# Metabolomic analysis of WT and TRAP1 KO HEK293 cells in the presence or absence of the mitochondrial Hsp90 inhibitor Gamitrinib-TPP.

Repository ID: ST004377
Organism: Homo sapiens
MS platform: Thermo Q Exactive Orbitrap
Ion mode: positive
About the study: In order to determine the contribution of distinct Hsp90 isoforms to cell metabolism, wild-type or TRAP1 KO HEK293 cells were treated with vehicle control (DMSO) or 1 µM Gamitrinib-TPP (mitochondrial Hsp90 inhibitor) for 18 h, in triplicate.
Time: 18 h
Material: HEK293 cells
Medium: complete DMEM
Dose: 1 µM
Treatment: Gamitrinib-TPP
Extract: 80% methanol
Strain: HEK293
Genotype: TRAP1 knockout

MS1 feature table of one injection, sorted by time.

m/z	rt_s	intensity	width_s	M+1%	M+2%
241.049	816	1.7e5	18	9	-
605.980	816	1.4e5	16	-	-
213.098	816	1.3e5	20	12	-
545.959	816	8.3e4	19	-	-
649.945	816	7.9e4	23	-	-
586.977	816	6.5e4	14	-	-
589.992	816	5.8e4	16	19	-
175.144	816	5.7e4	22	-	-
199.180	816	5.0e4	24	-	-
218.984	816	3.7e4	24	-	-
608.004	816	3.1e4	10	49	-
647.936	816	3.1e4	24	-	-
538.083	816	2.9e4	10	-	-
703.956	816	2.5e4	16	-	-
158.012	816	2.3e4	19	-	-
204.123	816	2.1e4	431	-	-
763.885	816	1.9e4	20	-	-
912.004	816	1.6e4	17	-	-
272.150	816	1.5e4	54	-	-
143.118	816	1.4e4	88	-	-
546.999	817	1.3e5	15	24	14
551.969	817	1.2e5	23	-	-
140.002	817	6.5e4	19	-	-
200.023	817	3.9e4	23	-	-
262.051	817	2.8e4	14	-	-
188.128	817	2.8e4	431	-	-
166.051	817	2.6e4	32	-	-
137.059	817	2.6e4	24	-	-
400.244	817	2.1e4	63	-	-
218.034	817	2.1e4	20	-	-
348.070	817	1.9e4	27	-	-
240.065	817	1.9e4	18	-	-
684.953	817	1.8e4	13	-	-
567.939	817	1.8e4	22	-	-
359.085	818	8.4e4	14	-	-
139.018	818	1.9e4	15	-	-
212.149	818	1.8e4	326	-	-
170.154	818	1.8e4	27	-	-
290.269	818	1.5e4	106	-	-
224.088	818	1.4e4	13	-	-
226.180	819	2.0e4	344	-	-
769.896	819	1.8e4	27	-	-
767.894	819	1.7e4	23	-	-
691.899	819	1.5e4	22	-	-
789.876	821	1.6e4	8	-	-
116.143	822	1.5e4	41	-	-
671.925	823	2.2e4	26	-	-
164.057	825	2.2e4	25	-	-
299.085	826	1.8e4	12	-	-
173.165	826	1.8e4	384	-	-
426.991	827	8.2e4	17	-	-
134.045	827	4.7e4	13	-	-
448.973	827	2.9e4	14	-	-
744.082	828	1.0e5	14	28	-
177.051	828	6.8e4	13	-	-
520.790	828	1.5e4	18	-	-
564.798	830	3.3e4	20	-	-
380.858	831	1.2e5	24	-	-
199.033	831	6.2e4	12	-	-
460.838	831	1.7e4	17	-	-
248.076	832	2.1e5	25	-	-
221.014	832	2.1e4	10	-	-
123.100	832	1.8e4	385	-	-
338.876	832	1.6e4	60	-	-
360.884	834	4.5e4	26	-	-
382.866	834	4.2e4	22	-	-
500.818	834	3.8e4	20	-	-
420.851	834	2.3e4	50	-	-
406.854	834	1.7e4	51	-	-
504.831	834	1.7e4	20	-	-
586.779	834	1.4e4	14	-	-
278.881	835	5.1e4	55	-	-
402.840	835	2.0e4	23	-	-
158.027	836	3.0e4	16	-	-
263.087	836	2.7e4	16	-	-
249.080	836	2.3e4	27	-	-
396.832	836	2.0e4	21	-	-
462.850	836	1.9e4	56	-	-
295.996	838	2.2e5	17	6	5
415.955	838	3.6e4	16	-	-
348.140	839	2.6e4	22	-	-
588.074	839	2.0e4	18	-	-
453.940	839	1.6e4	10	-	-
155.107	839	1.4e4	25	-	-
246.110	840	1.9e4	52	-	-
301.169	840	1.8e4	22	-	-
404.025	842	2.1e5	17	10	-
309.165	842	1.9e5	22	12	-
340.081	842	5.5e4	13	-	-
426.007	842	3.9e4	17	-	-
317.978	842	3.1e4	17	-	-
192.050	843	1.6e4	12	-	-
657.123	844	7.7e4	16	26	13
307.083	846	5.8e4	14	-	-
188.176	846	2.8e4	56	-	-
651.115	846	2.6e4	14	-	-
292.009	846	2.3e4	16	-	-
679.105	846	1.6e4	18	-	-
755.099	846	1.6e4	12	-	-
70.570	846	1.5e4	12	-	-
